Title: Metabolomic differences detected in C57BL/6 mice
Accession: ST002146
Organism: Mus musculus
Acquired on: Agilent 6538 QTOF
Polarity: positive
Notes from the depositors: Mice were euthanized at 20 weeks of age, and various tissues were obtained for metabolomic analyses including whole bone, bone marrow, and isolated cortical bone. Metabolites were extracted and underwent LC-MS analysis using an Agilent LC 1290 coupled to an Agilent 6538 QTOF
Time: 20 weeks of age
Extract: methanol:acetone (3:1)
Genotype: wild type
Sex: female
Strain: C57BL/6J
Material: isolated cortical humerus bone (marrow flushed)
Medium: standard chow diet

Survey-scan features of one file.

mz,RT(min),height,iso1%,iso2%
380.008,2.87,1.5e4,11,-
377.146,2.87,1.2e4,-,-
542.343,2.87,9.3e3,-,-
595.332,2.87,9.0e3,64,-
397.001,2.87,8.6e3,-,-
627.308,2.87,8.5e3,-,-
227.048,2.89,1.5e5,-,-
498.806,2.89,4.4e4,37,-
495.827,2.89,2.1e4,54,-
506.290,2.89,1.4e4,54,-
973.618,2.89,1.0e4,53,20
415.250,2.89,9.4e3,22,-
437.227,2.91,5.9e5,20,4
138.101,2.91,1.2e5,10,-
432.274,2.91,3.9e4,23,5
312.021,2.91,1.8e4,-,-
453.201,2.94,8.1e4,20,11
291.139,2.94,5.9e4,14,3
358.176,2.94,9.5e3,-,-
217.097,2.94,9.0e3,-,-
460.307,2.94,8.5e3,-,-
124.082,2.96,9.7e5,8,-
205.063,2.96,4.6e5,7,1
517.835,2.96,1.8e4,56,-
152.115,2.96,1.6e4,-,-
166.128,2.96,1.4e4,-,-
521.323,2.96,1.2e4,-,-
116.106,3.01,3.4e4,-,-
228.050,3.01,1.2e4,-,-
541.841,3.03,1.8e4,-,-
551.322,3.03,1.4e4,52,-
244.072,3.03,9.3e3,-,-
508.280,3.03,9.0e3,52,-
544.313,3.05,8.9e4,58,-
552.302,3.05,2.4e4,68,-
627.308,3.05,1.1e4,-,-
385.171,3.05,8.3e3,31,-
476.299,3.07,2.4e4,-,-
357.143,3.07,1.9e4,-,-
553.234,3.07,1.5e4,-,-
439.141,3.07,1.1e4,22,-
539.222,3.07,8.1e3,26,-
520.315,3.12,8.6e4,54,-
528.302,3.12,2.3e4,48,-
343.126,3.12,9.8e3,-,-
481.253,3.14,4.5e5,23,5
497.230,3.14,8.4e4,21,11
549.241,3.14,8.6e3,-,-
573.332,3.21,1.3e4,68,-
567.327,3.25,1.0e4,-,-
139.104,3.25,9.0e3,-,-
574.315,3.28,2.1e4,30,-
453.157,3.30,1.1e4,-,-
103.952,3.32,1.4e5,-,-
542.327,3.35,8.4e4,52,-
550.318,3.35,3.0e4,62,-
363.023,3.35,2.5e4,11,-
295.033,3.35,2.3e4,-,-
539.852,3.35,1.1e4,65,-
593.272,3.35,1.1e4,29,-
525.285,3.37,3.1e5,-,-
526.282,3.37,7.7e4,24,5
363.016,3.37,2.3e4,-,-
541.259,3.39,7.7e4,-,-
105.951,3.39,6.7e4,-,-
431.010,3.41,8.3e3,-,-
148.110,3.46,2.1e4,-,-
453.164,3.46,1.1e4,30,13
137.110,3.48,1.8e4,-,-
574.815,3.48,1.5e4,-,-
565.349,3.48,1.3e4,-,-
595.349,3.48,9.5e3,-,-
158.959,3.53,1.8e4,-,-
242.922,3.53,1.2e4,-,-
200.950,3.53,1.1e4,-,-
572.325,3.55,2.9e4,68,-
586.287,3.55,1.3e4,-,-
430.908,3.55,1.1e4,-,-
564.341,3.57,7.3e4,47,-
162.123,3.57,1.5e4,-,-
637.295,3.57,8.6e3,30,-
122.095,3.60,4.5e5,-,-
569.309,3.60,2.0e5,27,7
136.110,3.60,8.1e4,-,-
566.325,3.60,5.5e4,59,-
108.077,3.60,5.3e4,9,-
216.918,3.60,3.9e4,-,-
118.120,3.60,3.4e4,-,-
284.179,3.60,3.0e4,15,-
150.123,3.60,2.6e4,-,-
218.915,3.60,1.3e4,-,-
158.149,3.60,1.3e4,8,-
206.890,3.62,1.6e4,-,-
121.086,3.62,1.5e4,-,-
208.886,3.62,1.1e4,-,-
120.101,3.64,1.9e5,-,-
365.100,3.64,3.3e4,14,-
160.132,3.64,2.6e4,15,-
101.058,3.64,1.5e4,-,-
256.818,3.64,8.3e3,-,-
104.104,3.73,4.4e6,5,-
586.354,3.80,3.0e4,56,-
588.343,3.82,3.7e4,59,-
594.340,3.82,2.2e4,63,-
596.325,3.82,2.1e4,58,-
112.046,3.85,1.4e4,-,-
266.068,3.85,1.3e4,14,-
613.337,3.89,1.0e5,29,8
629.305,3.89,6.0e4,29,14
232.891,3.94,2.1e4,-,-
610.352,4.00,3.1e4,57,-
618.343,4.00,2.8e4,63,-
626.333,4.00,8.5e3,77,-
608.369,4.03,2.4e4,70,-
616.355,4.05,2.8e4,68,-
624.341,4.05,1.1e4,83,-
132.075,4.05,9.2e3,-,-
169.983,4.12,8.2e4,3,4
657.363,4.12,7.3e4,32,9
673.330,4.12,7.2e4,30,15
185.958,4.12,2.8e4,-,-
340.176,4.12,2.2e4,41,-
305.957,4.12,1.4e4,-,-
321.928,4.16,9.8e3,-,-
632.370,4.19,1.8e4,65,-
640.354,4.21,2.4e4,63,-
648.343,4.21,1.4e4,55,-
158.959,4.21,1.1e4,-,-
226.948,4.23,3.7e4,-,-
638.367,4.23,2.2e4,69,-
630.378,4.23,1.4e4,76,-
646.352,4.23,1.4e4,73,-
242.922,4.30,3.3e4,-,-
378.897,4.32,8.6e3,-,-
103.952,4.34,1.1e5,-,-
105.951,4.34,5.2e4,-,-
362.189,4.34,2.5e4,14,-
662.366,4.34,1.3e4,106,-
102.127,4.37,3.2e5,8,-
717.363,4.37,7.2e4,34,16
701.385,4.37,3.1e4,39,-
670.356,4.39,1.7e4,88,-
106.948,4.39,1.0e4,-,-
216.923,4.39,9.4e3,-,-
258.896,4.41,2.0e4,-,-
201.928,4.41,1.7e4,-,-
167.152,4.41,1.6e4,-,-
274.870,4.41,8.8e3,-,-
446.879,4.41,8.5e3,-,-
122.923,4.44,3.1e4,-,-
660.380,4.46,1.4e4,65,-
104.211,4.48,2.6e4,-,-
668.367,4.48,1.7e4,70,-
106.112,4.48,9.1e3,-,-
132.075,4.50,4.5e4,-,-
192.010,4.50,2.3e4,-,-
176.062,4.50,1.5e4,-,-
139.121,4.50,1.4e4,13,-
232.149,4.50,8.9e3,-,-
332.198,4.53,4.1e4,17,-
692.369,4.55,1.2e4,48,-
100.109,4.57,7.6e4,-,-
112.895,4.57,4.1e4,-,-
114.891,4.57,2.2e4,-,-
684.376,4.57,1.2e4,93,-
761.388,4.62,3.7e4,39,15
453.164,4.62,1.1e4,29,-
384.196,4.64,5.6e4,39,-
745.408,4.64,3.8e4,40,-
392.186,4.64,2.5e4,41,-
453.157,4.64,1.0e4,30,-
682.394,4.66,1.4e4,62,-
387.277,4.69,1.9e4,24,-
674.405,4.69,1.2e4,61,-
154.056,4.69,1.1e4,-,-
120.078,4.71,7.7e4,-,-
310.218,4.71,1.7e4,-,-
376.187,4.73,4.9e4,19,-
776.548,4.73,3.1e4,51,-
798.527,4.73,1.0e4,-,-
585.369,4.73,8.4e3,31,-
365.293,4.75,1.0e5,21,3
748.516,4.75,5.7e4,40,-
752.547,4.75,5.3e4,-,-
172.130,4.75,5.2e4,-,-
192.155,4.75,2.2e4,13,-
774.534,4.75,2.0e4,47,-
174.143,4.75,1.9e4,-,-
770.503,4.75,1.5e4,-,-
347.287,4.75,1.4e4,-,-
137.106,4.75,1.3e4,-,-
521.331,4.75,1.3e4,27,33
698.404,4.75,1.1e4,74,-
724.516,4.78,6.9e4,40,-
746.501,4.78,2.0e4,-,-
485.351,4.78,1.6e4,30,-
778.565,4.78,1.4e4,45,-
772.512,4.78,9.3e3,50,-
780.575,4.78,8.5e3,50,-
792.543,4.80,1.4e5,42,23
